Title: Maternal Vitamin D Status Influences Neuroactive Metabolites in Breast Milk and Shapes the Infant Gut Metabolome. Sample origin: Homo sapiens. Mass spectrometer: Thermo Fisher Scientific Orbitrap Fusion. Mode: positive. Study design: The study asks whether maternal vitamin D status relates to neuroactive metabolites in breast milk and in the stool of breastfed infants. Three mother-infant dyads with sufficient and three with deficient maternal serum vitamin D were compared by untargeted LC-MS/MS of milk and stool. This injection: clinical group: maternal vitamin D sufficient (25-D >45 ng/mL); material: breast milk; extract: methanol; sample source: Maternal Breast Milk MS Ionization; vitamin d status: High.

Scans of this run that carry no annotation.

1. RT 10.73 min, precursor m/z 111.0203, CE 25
strong (>30%): 87.004 96.009 97.009
medium (5-30%): 72.937 88.004 90.948 106.015 108.958

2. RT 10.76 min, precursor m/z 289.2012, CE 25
strong (>30%): 171.014 202.078 239.114
medium (5-30%): 57.070 85.976 94.038 155.019 199.795 227.201

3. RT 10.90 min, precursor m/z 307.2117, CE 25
strong (>30%): 153.003 171.014 239.113 307.212
medium (5-30%): 155.019 172.014 221.102 223.118 240.114 289.201
weak (<5%): 290.203

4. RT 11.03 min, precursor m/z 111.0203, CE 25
strong (>30%): 87.004 96.009 97.009
medium (5-30%): 72.937 88.004 90.948 106.015 108.958

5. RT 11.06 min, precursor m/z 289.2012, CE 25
strong (>30%): 171.014 202.078 239.113
medium (5-30%): 57.070 69.968 83.006 98.108 145.838 150.061 150.931 150.937 153.004 155.019 159.951 227.201

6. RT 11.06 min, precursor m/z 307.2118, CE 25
strong (>30%): 171.014 239.113 307.212
medium (5-30%): 155.019 172.014 223.118 240.114

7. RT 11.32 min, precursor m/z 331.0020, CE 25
strong (>30%): 153.003 171.014 239.113 307.212
medium (5-30%): 98.984 155.019 172.014 221.102 223.118 240.114 289.201 290.203 308.214
weak (<5%): 137.008 176.989

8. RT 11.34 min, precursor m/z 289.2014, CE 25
strong (>30%): 171.014 202.078 227.200 239.113
medium (5-30%): 128.994 149.046 202.801 216.234 225.281

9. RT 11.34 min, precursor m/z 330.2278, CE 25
strong (>30%): 171.014 239.113 307.212
medium (5-30%): 98.984 153.003 155.019 172.014 221.102 223.118 240.114 289.201 308.214
weak (<5%): 290.204

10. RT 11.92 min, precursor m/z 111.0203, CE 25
strong (>30%): 87.004 96.009 97.009
medium (5-30%): 72.937 88.004 90.948 106.015 108.958

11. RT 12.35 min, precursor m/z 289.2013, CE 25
strong (>30%): 171.014 202.078 227.201 239.113
medium (5-30%): 71.086 150.889 158.183 165.136 202.192 215.957 250.109

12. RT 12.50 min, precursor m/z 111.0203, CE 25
strong (>30%): 77.999 87.004 88.004
medium (5-30%): 72.937 90.948 96.009 97.009 108.958
